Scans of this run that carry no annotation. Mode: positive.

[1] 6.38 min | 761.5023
[
126.0886[3]
133.0854[10]
135.1167[3]
163.0668[6]
169.1365[5]
187.1002[6]
191.1070[4]
195.1572[4]
199.2040[6]
221.1125[5]
225.0628[3]
227.1777[3]
252.0850[4]
258.1095[3]
260.1787[4]
285.1783[3]
301.1699[4]
302.1933[5]
307.2688[7]
308.2619[3]
363.2093[6]
366.2260[5]
385.1710[6]
404.1839[3]
439.2274[6]
443.1640[3]
465.3138[3]
471.1943[7]
471.2278[4]
533.1404[3]
637.2971[4]
757.4680[3]
759.3698[4]
759.4247[6]
759.4705[17]
761.4968[100]
]

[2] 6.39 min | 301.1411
[
105.0685[6]
133.0642[11]
141.0592[4]
149.0517[4]
167.0359[6]
167.0582[45]
167.0844[4]
167.1221[6]
170.9808[4]
173.1279[4]
181.0781[3]
185.0718[100]
186.0712[15]
187.0656[4]
189.9571[6]
212.9813[6]
213.0644[17]
214.0741[4]
220.0345[6]
245.0390[8]
245.0831[24]
245.1331[4]
246.0788[5]
264.2811[3]
271.0822[5]
275.1467[4]
282.8885[4]
297.0604[7]
301.1432[58]
]

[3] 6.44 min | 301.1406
[
105.0701[8]
107.0830[9]
119.0848[5]
128.0719[6]
149.1246[6]
162.0529[7]
165.0259[4]
165.9724[7]
167.0629[53]
168.0599[16]
177.0130[5]
177.1642[6]
182.0545[9]
185.0710[100]
186.0788[13]
191.1576[5]
193.0955[7]
196.8427[5]
207.0848[7]
212.0209[7]
213.0649[13]
219.1762[6]
224.9103[6]
227.0509[6]
233.1808[4]
255.2158[5]
271.0773[6]
281.2561[6]
282.3099[5]
284.0389[5]
285.0280[7]
285.1488[5]
299.0556[6]
299.1126[4]
299.1530[5]
301.1445[53]
]

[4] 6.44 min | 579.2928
[
301.1418[100]
302.1436[17]
303.1501[2]
307.2625[1]
342.1725[1]
576.3781[10]
577.3878[6]
]

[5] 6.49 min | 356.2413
[
105.0668[2]
115.1022[3]
117.0547[2]
119.0858[29]
120.0914[3]
121.0645[2]
123.1179[2]
129.0693[1]
130.0688[2]
136.0363[2]
147.0786[35]
148.0856[2]
149.0573[30]
149.1377[3]
150.0628[3]
157.1053[2]
162.0786[2]
166.0733[3]
176.0558[2]
177.0889[100]
178.0966[12]
181.0985[2]
184.0796[2]
184.1190[2]
207.0762[2]
217.0220[2]
217.1073[2]
249.1231[3]
249.1623[2]
259.1347[2]
290.9385[2]
309.1375[2]
328.1348[2]
340.2482[2]
354.0833[2]
354.3074[2]
]

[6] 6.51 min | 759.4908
[
134.0659[1]
140.0728[2]
149.1322[2]
151.0779[2]
152.0931[2]
164.9259[2]
177.1147[2]
182.0379[1]
195.1031[2]
196.0693[1]
207.0950[3]
213.1596[2]
245.1389[1]
257.1024[2]
292.2163[2]
295.1706[2]
299.1458[2]
301.2096[2]
309.2936[1]
323.2448[3]
323.2729[3]
324.1516[1]
324.2528[6]
348.1805[2]
359.0136[1]
375.1629[2]
376.1704[3]
383.1854[3]
383.2453[2]
385.1777[4]
411.1693[2]
482.1992[2]
515.3325[1]
631.2363[2]
658.3745[1]
759.4805[100]
]

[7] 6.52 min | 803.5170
[
99.0443[6]
105.0750[5]
109.0319[3]
123.0366[3]
141.0503[4]
152.1151[6]
166.1257[4]
177.0953[4]
201.0560[4]
212.0708[4]
228.0935[4]
236.0877[4]
248.0880[4]
270.1018[5]
275.1201[7]
290.1619[4]
309.2982[6]
310.2786[7]
315.1450[4]
317.1141[3]
323.2524[7]
323.9054[3]
324.2637[4]
375.1983[6]
385.1756[6]
386.2841[4]
392.2744[4]
413.1738[4]
414.2800[4]
421.3115[3]
479.3392[4]
505.0925[4]
519.0938[4]
747.4620[4]
801.5049[3]
803.5138[100]
]

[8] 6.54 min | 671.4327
[
109.0639[2]
151.1036[2]
159.1359[2]
183.1481[2]
199.0693[2]
203.0009[1]
204.1429[2]
205.0572[2]
209.1392[2]
213.0568[2]
281.1077[2]
299.1532[2]
309.2872[2]
317.1492[3]
323.2550[4]
328.2883[1]
341.1711[2]
345.1969[3]
347.1826[1]
349.2404[2]
361.2107[2]
365.2040[2]
374.1643[2]
375.1737[5]
375.2526[19]
376.1331[2]
376.1778[2]
376.2496[3]
381.2266[1]
385.1776[3]
391.3331[1]
534.2784[1]
630.2094[2]
669.3990[3]
669.4643[2]
671.4332[100]
]

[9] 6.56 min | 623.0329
[
125.9975[4]
269.9406[5]
274.9448[4]
287.9612[7]
289.9401[6]
290.0152[4]
290.9240[6]
323.2685[14]
329.9576[4]
331.9602[12]
351.9779[15]
352.9581[6]
353.9754[7]
371.9688[4]
373.9790[4]
391.9675[4]
393.9808[23]
394.9811[5]
395.9935[5]
413.9743[14]
413.9955[15]
415.9156[5]
415.9858[20]
416.9716[5]
456.0075[23]
457.9719[9]
476.0144[31]
477.9307[12]
478.0120[48]
478.9756[6]
494.0112[4]
540.0305[100]
540.9692[6]
541.0319[14]
557.9471[7]
558.0349[33]
]

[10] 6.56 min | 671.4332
[
111.0133[3]
113.0963[3]
117.0692[5]
120.0906[5]
137.0797[4]
147.0788[3]
159.1218[3]
179.1424[4]
180.0980[7]
182.0511[4]
187.1157[3]
253.2235[4]
255.1741[3]
293.0804[3]
308.2617[5]
309.2768[7]
317.1441[6]
317.1604[7]
319.2617[3]
322.1506[4]
322.2434[4]
323.2584[6]
330.0665[3]
331.2137[4]
375.2476[53]
376.2526[15]
381.1209[3]
383.2007[7]
384.1947[6]
385.1790[4]
488.3580[3]
511.2855[3]
669.2749[3]
669.4111[5]
669.4413[5]
671.4302[100]
]

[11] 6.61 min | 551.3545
[
117.0282[2]
123.1165[2]
125.0710[2]
127.0312[2]
133.0900[2]
135.0765[2]
155.0745[2]
173.0770[2]
175.1116[2]
177.1068[2]
181.1082[2]
182.0484[2]
183.1408[2]
186.0872[5]
199.1568[2]
203.1962[2]
209.1117[2]
211.1533[4]
236.0908[2]
256.9669[2]
260.0880[2]
264.2836[2]
272.1280[2]
282.1324[2]
287.1479[2]
297.2618[2]
320.1537[2]
331.1793[2]
347.2346[2]
393.2510[2]
399.2655[2]
406.2219[2]
535.3023[2]
537.3739[2]
549.3287[2]
551.3610[100]
]

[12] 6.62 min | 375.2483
[
97.0724[4]
107.0976[4]
119.0851[6]
124.0325[3]
128.0641[3]
133.0815[4]
135.0894[4]
136.0926[4]
145.1035[3]
148.1146[3]
151.1414[4]
159.0530[4]
159.1038[3]
161.0771[3]
168.1068[3]
173.1313[4]
181.1111[6]
195.1123[3]
201.1240[3]
216.0683[3]
232.1116[3]
248.0932[7]
249.1299[11]
250.1184[3]
255.1335[4]
269.1083[4]
270.0724[3]
288.8882[4]
312.2948[3]
315.2160[3]
317.2880[3]
329.2003[6]
333.2333[3]
341.0875[3]
359.1919[3]
375.2493[100]
]

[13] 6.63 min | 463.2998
[
111.0442[48]
127.0394[46]
129.0452[41]
131.0719[61]
134.1030[43]
136.0610[53]
139.0667[38]
148.0683[41]
149.0211[84]
149.0913[50]
151.1122[44]
156.0863[46]
158.9929[40]
163.0640[48]
171.0337[40]
174.0611[39]
186.0929[45]
192.0887[39]
197.1097[39]
199.0953[100]
200.0929[41]
214.1306[43]
226.1410[43]
226.1632[57]
231.1004[41]
237.1454[43]
246.0931[41]
249.0210[41]
269.1671[43]
272.1554[44]
303.1484[41]
337.1222[56]
337.1755[90]
356.1926[41]
408.2013[43]
460.3130[38]
]

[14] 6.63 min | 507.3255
[
95.0892[57]
112.0553[44]
117.0683[49]
123.0723[69]
124.0954[73]
131.0424[40]
132.0685[65]
139.0703[40]
142.0592[42]
157.1068[50]
164.0909[71]
165.1692[59]
171.0627[47]
184.0012[40]
184.1263[52]
187.0808[45]
192.1507[40]
199.1875[41]
200.1021[49]
201.1066[68]
234.1360[50]
236.0623[44]
242.1239[41]
250.1115[55]
253.2186[100]
259.1275[76]
260.1519[58]
283.9510[42]
287.0252[50]
296.3018[59]
331.1805[45]
382.2049[42]
400.8206[46]
465.3209[43]
504.1859[53]
504.3427[66]
]

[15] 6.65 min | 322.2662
[
121.0982[4]
132.0403[4]
145.0899[2]
156.0398[8]
157.0459[4]
160.1065[2]
175.0747[4]
178.0745[6]
179.0833[18]
180.0887[3]
188.1069[5]
191.0890[4]
205.0953[3]
206.0943[97]
207.0961[14]
208.0917[3]
216.0814[8]
217.0906[8]
219.1163[3]
221.0936[9]
222.0908[4]
224.1174[3]
229.1172[3]
234.0896[100]
235.0522[5]
235.0910[34]
237.1057[3]
248.1082[3]
264.1017[3]
266.1149[5]
267.1148[3]
273.1509[2]
290.1534[5]
291.1566[3]
308.1651[5]
322.2675[7]
]

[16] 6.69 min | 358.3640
[
102.0874[2]
103.0910[1]
105.0682[2]
106.0841[4]
107.0821[1]
121.0981[1]
125.0938[1]
131.0445[8]
131.0851[1]
132.0531[1]
133.1002[1]
149.0560[1]
150.1350[1]
165.0686[1]
167.0633[1]
181.1039[1]
187.1452[1]
191.1768[1]
207.1204[1]
208.0896[1]
209.0930[2]
210.0961[1]
237.1280[2]
241.1617[1]
268.2637[1]
283.2325[1]
296.2865[1]
314.3297[3]
323.3487[1]
340.3492[15]
341.3545[3]
342.3565[1]
356.2794[1]
356.2927[1]
356.3849[3]
358.3619[100]
]

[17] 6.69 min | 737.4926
[
95.0891[1]
133.0873[2]
136.0771[2]
160.1188[1]
161.1299[3]
173.1331[1]
187.1411[1]
207.1510[1]
219.1194[2]
221.1325[2]
239.0858[1]
241.1969[2]
261.1622[1]
263.9144[1]
275.1185[1]
285.2202[1]
287.2319[1]
303.1636[1]
303.2293[35]
304.2339[12]
305.2439[2]
325.2716[3]
329.2404[1]
364.2032[1]
365.1414[2]
367.2544[1]
375.2287[1]
394.1440[1]
397.1992[1]
439.2906[1]
469.1749[1]
622.3259[1]
735.3089[1]
735.4512[1]
735.5383[1]
737.4940[100]
]

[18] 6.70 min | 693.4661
[
109.1035[4]
132.0493[4]
133.0874[11]
134.0648[4]
154.0893[6]
161.1242[8]
161.1367[8]
173.1313[7]
177.1168[9]
223.1060[4]
257.2240[4]
273.0539[4]
285.2310[5]
293.1526[4]
303.2379[100]
304.1811[14]
304.2003[13]
304.2411[33]
305.2706[4]
317.1629[4]
321.2561[7]
323.2569[4]
325.2748[9]
326.3006[3]
329.2293[4]
355.2887[4]
369.1523[4]
379.2292[4]
393.1537[9]
394.1695[4]
411.1663[4]
413.1879[3]
415.1936[4]
565.2838[4]
690.3557[7]
691.4703[3]
]

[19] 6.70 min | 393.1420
[
95.0898[9]
103.0546[18]
105.0253[7]
107.0774[9]
109.0989[12]
119.0678[10]
121.0687[7]
129.0576[13]
131.0394[87]
131.0556[100]
133.1072[7]
145.0911[8]
156.0771[8]
159.0798[7]
161.0629[7]
169.1084[16]
173.1101[9]
175.1495[8]
183.1041[9]
187.0693[9]
196.0910[9]
197.0765[10]
198.0687[7]
203.1581[8]
209.0723[9]
212.2572[8]
223.0653[7]
231.0110[8]
249.1015[7]
249.1449[10]
250.1386[7]
272.1300[7]
284.1766[7]
300.1048[9]
331.1798[9]
391.2998[7]
]

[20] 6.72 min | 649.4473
[
105.0655[3]
107.0795[4]
133.0814[10]
137.0877[5]
147.1119[6]
159.1108[9]
161.1259[14]
170.0934[3]
173.1262[15]
174.1346[5]
187.1441[8]
188.1473[5]
199.1431[3]
201.1587[4]
215.1170[4]
255.1947[3]
259.1909[3]
267.2005[3]
285.2126[7]
299.0578[3]
301.1991[4]
303.2223[100]
304.2231[42]
305.2289[14]
325.2613[7]
326.2608[3]
329.2374[4]
366.2881[3]
375.1812[5]
393.1328[4]
394.1301[5]
410.1676[3]
411.1359[12]
646.4011[5]
647.4009[12]
]

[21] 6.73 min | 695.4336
[
115.0908[9]
162.0707[9]
169.1201[10]
175.1387[12]
183.0367[14]
190.0417[11]
204.1090[9]
205.1866[9]
212.0932[11]
228.2046[10]
235.0822[9]
245.0855[11]
301.1206[10]
305.2447[12]
306.2298[10]
323.3022[11]
325.2381[47]
325.3079[30]
326.2560[12]
352.2393[10]
377.0141[9]
390.2009[9]
393.1891[9]
396.0966[10]
411.1330[17]
433.1619[9]
448.3253[9]
453.3198[14]
495.3229[13]
657.3180[9]
692.3117[12]
692.4379[11]
693.3395[11]
693.4433[100]
693.5098[34]
693.5696[19]
]

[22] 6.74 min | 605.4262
[
123.0251[1]
123.0725[1]
127.1061[2]
140.0650[2]
147.0430[2]
147.1174[3]
148.1157[1]
156.1067[1]
159.1054[1]
161.1378[2]
171.1135[1]
173.1341[2]
175.1479[1]
185.1127[1]
205.0947[1]
229.1990[1]
301.1858[2]
303.1882[3]
303.2291[9]
304.2155[2]
304.2390[3]
315.1521[1]
315.1973[1]
316.1410[2]
323.2508[1]
338.1908[1]
365.1802[2]
366.2833[4]
479.2720[1]
487.3317[1]
496.2093[1]
571.3907[2]
603.3297[3]
603.3942[4]
603.4495[2]
605.4177[100]
]

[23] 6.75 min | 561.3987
[
110.0871[30]
133.0517[44]
133.0647[45]
133.0826[46]
139.1064[31]
159.0718[41]
161.1252[37]
163.1354[33]
176.1019[31]
177.1311[35]
182.0464[75]
183.1081[37]
193.1067[45]
212.1432[29]
221.0881[51]
242.2399[46]
250.1075[44]
257.2224[30]
263.0073[36]
287.1331[62]
295.2036[34]
303.2155[100]
319.1318[35]
319.2251[35]
321.1696[29]
321.2403[43]
323.2312[54]
325.2801[40]
333.1743[32]
334.2792[31]
443.2930[33]
536.1996[30]
543.3842[32]
547.2548[34]
559.3657[40]
559.4149[41]
]

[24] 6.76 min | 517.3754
[
131.0486[1]
131.0969[1]
133.1064[1]
157.1017[1]
161.1297[1]
162.1329[1]
177.1130[1]
182.0387[2]
183.0790[1]
189.0811[1]
203.0220[1]
212.0750[1]
215.1875[1]
219.0436[1]
248.0593[1]
254.1801[1]
273.0921[1]
273.1505[1]
279.1100[1]
289.1817[1]
303.2262[2]
307.2931[1]
327.1268[1]
332.9164[1]
361.0875[1]
363.2644[1]
367.2464[1]
459.2364[1]
471.2341[1]
481.3022[1]
514.2794[1]
514.3687[1]
515.2460[1]
515.2849[1]
515.3593[1]
517.3785[100]
]

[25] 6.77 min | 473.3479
[
107.0769[1]
126.0592[1]
133.0584[1]
133.0916[1]
137.0469[1]
139.1140[1]
147.1244[1]
150.1294[1]
155.0366[1]
156.1343[1]
161.1199[1]
171.0073[1]
175.1224[1]
186.9344[1]
188.1119[1]
197.0948[1]
198.1432[1]
203.1797[1]
205.1017[1]
235.0672[1]
251.2091[1]
263.1714[1]
267.1870[1]
268.7617[1]
303.2166[1]
303.2494[1]
393.2276[1]
399.2607[1]
405.2376[1]
470.3889[1]
471.1988[1]
471.2503[1]
471.3005[1]
471.3484[1]
471.3804[1]
473.3471[100]
]

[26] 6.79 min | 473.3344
[
107.0672[27]
111.0121[23]
117.0305[27]
133.0605[50]
134.0763[22]
137.1309[26]
142.9399[34]
152.0728[33]
152.1037[25]
155.0696[31]
161.0947[25]
178.0657[29]
185.0174[26]
198.1113[26]
200.0451[25]
200.0697[29]
215.0821[33]
239.1045[31]
255.1152[23]
269.1265[27]
285.0785[30]
313.2539[29]
317.2007[34]
319.2130[24]
347.2103[42]
349.1962[24]
367.2153[26]
371.1724[22]
382.2140[22]
393.2822[25]
413.0986[24]
454.2993[23]
471.1255[24]
471.2019[44]
471.2517[100]
471.3607[70]
]

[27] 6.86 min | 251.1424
[
103.0494[5]
105.0346[39]
105.0660[4]
106.0402[2]
106.0723[6]
117.0705[3]
123.0833[7]
124.0886[5]
133.0670[100]
134.0714[13]
144.0885[3]
145.0244[2]
145.0684[2]
147.0456[17]
147.1222[3]
148.0393[3]
149.0622[2]
165.0720[3]
179.0884[2]
192.0849[3]
196.1079[2]
202.0892[3]
205.0468[2]
205.1141[2]
206.1073[2]
207.1215[2]
220.1248[3]
223.0934[2]
236.1140[4]
237.1144[5]
]

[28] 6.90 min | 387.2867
[
105.0357[2]
109.1029[3]
117.0698[3]
119.0829[4]
121.0586[2]
121.0902[2]
127.0315[2]
127.0673[2]
132.9707[2]
134.0746[2]
134.1147[2]
163.0349[1]
182.0353[2]
192.0785[2]
193.1106[3]
199.1430[1]
199.1643[1]
212.0654[2]
219.1960[2]
221.2171[2]
225.0384[3]
233.0446[1]
233.1487[1]
235.1632[2]
247.0846[2]
251.1007[1]
256.1339[2]
263.1412[2]
265.1365[2]
296.3424[2]
299.3321[2]
369.2792[16]
370.2458[2]
370.2804[4]
385.2726[3]
387.2818[100]
]

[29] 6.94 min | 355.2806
[
108.0525[62]
109.1059[86]
111.0694[53]
113.0431[41]
113.0716[49]
115.0895[100]
117.0628[45]
123.1269[47]
128.0620[51]
131.0518[54]
133.0843[53]
141.0767[49]
142.0210[37]
161.1020[40]
176.1577[39]
181.1183[59]
181.1518[44]
198.1142[40]
211.1480[34]
216.0573[50]
230.1122[49]
237.2218[50]
240.1301[42]
249.1547[43]
271.2456[40]
283.1777[39]
288.1849[39]
308.2675[39]
311.2376[47]
314.1246[37]
319.2487[34]
328.1984[47]
344.2790[38]
353.1411[40]
353.1651[47]
353.3528[50]
]

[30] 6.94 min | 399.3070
[
95.0454[2]
98.9502[2]
102.0353[2]
103.0547[7]
119.0915[2]
121.0653[2]
131.0485[100]
132.0167[2]
132.0560[13]
132.0970[2]
133.0616[11]
134.0667[2]
134.1057[2]
135.0567[1]
145.1046[3]
147.1134[2]
153.0500[2]
157.0945[1]
181.0668[2]
198.1318[3]
199.1572[2]
210.1002[2]
210.1334[4]
219.1176[2]
220.0864[2]
222.0980[2]
232.1196[1]
249.1487[1]
275.1359[3]
275.1566[3]
276.1160[1]
286.1758[2]
314.1904[2]
316.2087[2]
397.2443[1]
397.3195[1]
]

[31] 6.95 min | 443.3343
[
99.0466[20]
125.0963[13]
133.0368[27]
135.0576[17]
135.1105[19]
135.1382[15]
137.1136[16]
143.0919[19]
144.0570[18]
146.0658[27]
147.0945[19]
150.0875[14]
155.0702[13]
158.0553[13]
159.0714[18]
167.1578[14]
171.1267[15]
185.0596[14]
185.1431[15]
187.0753[22]
191.1438[13]
215.1595[19]
225.0841[16]
225.1743[24]
255.2206[18]
255.2451[27]
259.0727[13]
269.2132[14]
271.1853[14]
281.1027[15]
295.1684[15]
441.1334[27]
441.2131[100]
441.2549[28]
441.3097[27]
441.3721[49]
]

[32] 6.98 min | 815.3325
[
95.0872[2]
131.0474[22]
131.0869[2]
132.0493[5]
145.0257[3]
146.0282[2]
177.1059[2]
199.1561[1]
255.2296[16]
275.1412[27]
276.1438[5]
287.0535[1]
291.0652[1]
297.1140[2]
298.1229[1]
317.1756[2]
336.2888[3]
383.2472[2]
384.2537[2]
413.2040[1]
415.2723[1]
418.2280[2]
418.2948[1]
419.1577[100]
420.1592[37]
421.1652[4]
441.2048[9]
442.2050[2]
453.3539[2]
463.1321[1]
500.1604[1]
501.3043[2]
505.1843[5]
523.1977[4]
721.5014[1]
813.4365[1]
]

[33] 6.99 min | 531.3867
[
105.0350[34]
111.1135[29]
115.0536[25]
139.0780[28]
141.0827[36]
145.1046[43]
157.1199[25]
161.1377[28]
167.1138[36]
171.0502[25]
171.1239[25]
174.0959[31]
176.0392[25]
184.1061[31]
199.1866[32]
203.1911[25]
229.1503[35]
231.0206[27]
233.1104[25]
235.1470[35]
247.2319[27]
251.0585[28]
268.1256[31]
268.2545[29]
289.0843[26]
289.1436[26]
313.3021[25]
317.2220[26]
348.1648[34]
355.3002[27]
398.2414[32]
527.1180[28]
529.1660[32]
529.2892[35]
529.3374[53]
529.4202[100]
]

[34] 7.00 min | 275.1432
[
99.9802[8]
103.0487[9]
109.0977[5]
111.0758[7]
117.0714[8]
119.0817[7]
129.0668[10]
131.0249[9]
131.0478[100]
132.0465[7]
133.0634[32]
143.0844[7]
181.0966[7]
182.1046[8]
183.0758[9]
197.1133[18]
203.0905[6]
206.1190[7]
219.1228[10]
241.1119[6]
243.1504[7]
247.1146[7]
255.2164[6]
256.2637[11]
257.2713[7]
259.1344[24]
264.0722[7]
]

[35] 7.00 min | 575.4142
[
107.0815[2]
109.0385[2]
119.0712[3]
123.0294[4]
133.0947[8]
145.0952[2]
147.1213[3]
148.0576[2]
163.0891[3]
169.0926[2]
171.0963[3]
185.0787[3]
188.1059[2]
196.1311[2]
198.1277[3]
201.1704[5]
230.0753[3]
231.1693[3]
233.0910[3]
233.1181[3]
247.1120[3]
262.0866[2]
262.1120[3]
283.1758[3]
285.0099[2]
306.1336[2]
311.2082[3]
321.2328[3]
332.9393[2]
354.0831[2]
381.1488[2]
393.2180[3]
401.2834[3]
415.1968[2]
573.4246[5]
575.4146[100]
]

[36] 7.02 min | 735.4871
[
103.0405[3]
109.0710[3]
133.0942[3]
161.1308[3]
165.1279[6]
177.1185[3]
191.1151[3]
193.1571[5]
211.1362[3]
239.1137[5]
255.2211[3]
256.2348[5]
267.1630[5]
277.1989[3]
303.2303[3]
305.2497[5]
307.2490[3]
311.2388[3]
319.2150[3]
321.2375[15]
322.2534[6]
323.2562[4]
336.2790[3]
351.3053[3]
355.2953[3]
356.3019[3]
356.6672[3]
377.0860[6]
383.2176[4]
387.2046[4]
423.1705[3]
434.2669[3]
455.1870[4]
470.2765[3]
733.4831[4]
735.4857[100]
]

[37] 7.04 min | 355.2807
[
95.0763[65]
97.0450[56]
100.0423[72]
100.0655[51]
101.0503[59]
104.9988[42]
117.0759[67]
119.0708[66]
123.1243[57]
124.0889[69]
129.0615[49]
129.1084[61]
131.0862[50]
140.0706[44]
143.0576[100]
145.1063[46]
161.0901[42]
171.0433[42]
177.1545[77]
197.0177[42]
202.1376[44]
205.1011[51]
207.0573[44]
208.0699[42]
215.1347[44]
222.1582[50]
226.1150[42]
233.1108[45]
239.1247[46]
254.1347[56]
282.1582[49]
282.2724[43]
311.2977[57]
314.1046[43]
321.1426[53]
338.3440[46]
]

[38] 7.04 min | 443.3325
[
115.0634[36]
117.0513[40]
121.0745[48]
133.0743[44]
140.0309[37]
145.0941[52]
145.1125[40]
147.0454[45]
147.0610[80]
157.0255[36]
163.1175[44]
163.1578[36]
173.0714[40]
176.1530[50]
178.0650[55]
182.0536[100]
182.0786[85]
183.0808[38]
193.1084[40]
194.0380[37]
194.0685[39]
200.1165[41]
215.0643[44]
216.1748[41]
221.0537[40]
235.2425[38]
250.0589[42]
250.1123[48]
263.1261[47]
314.3289[44]
346.2081[37]
378.2261[36]
400.2737[38]
406.3405[38]
411.2066[38]
441.3443[57]
]

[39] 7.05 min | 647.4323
[
119.0918[18]
123.0831[17]
127.0924[14]
133.1079[13]
145.1170[13]
157.1010[16]
173.0790[12]
193.1284[16]
194.1814[12]
199.1581[13]
203.0687[21]
241.1524[12]
247.1362[18]
247.1750[14]
251.1702[18]
255.2260[32]
256.2156[33]
257.2411[16]
278.1903[17]
303.1467[14]
303.2348[19]
311.2245[19]
311.2612[21]
321.2477[100]
322.2697[21]
331.2344[20]
336.2534[21]
336.2922[33]
337.2303[13]
337.2793[16]
362.2781[13]
378.2321[12]
379.3068[16]
626.3667[13]
645.4377[24]
645.4734[26]
]

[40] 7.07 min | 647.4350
[
103.0441[5]
111.1132[5]
128.0772[6]
133.0746[8]
157.0829[5]
159.1128[5]
179.1055[5]
181.0802[5]
187.0779[5]
190.1621[6]
213.1557[7]
215.1776[8]
219.0628[5]
221.1107[6]
229.0533[5]
255.2284[5]
267.1253[6]
277.1805[7]
280.1337[6]
283.1300[5]
283.1526[6]
291.2296[5]
320.2646[5]
321.2450[10]
324.2219[5]
328.2167[5]
333.1433[5]
336.2849[100]
337.2832[12]
393.2119[6]
411.3273[5]
425.2303[5]
563.3658[5]
586.2891[5]
645.4205[17]
647.4324[80]
]

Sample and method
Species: Actinomycetes
Study: T ISH SEVEN STRAIN MODELLING
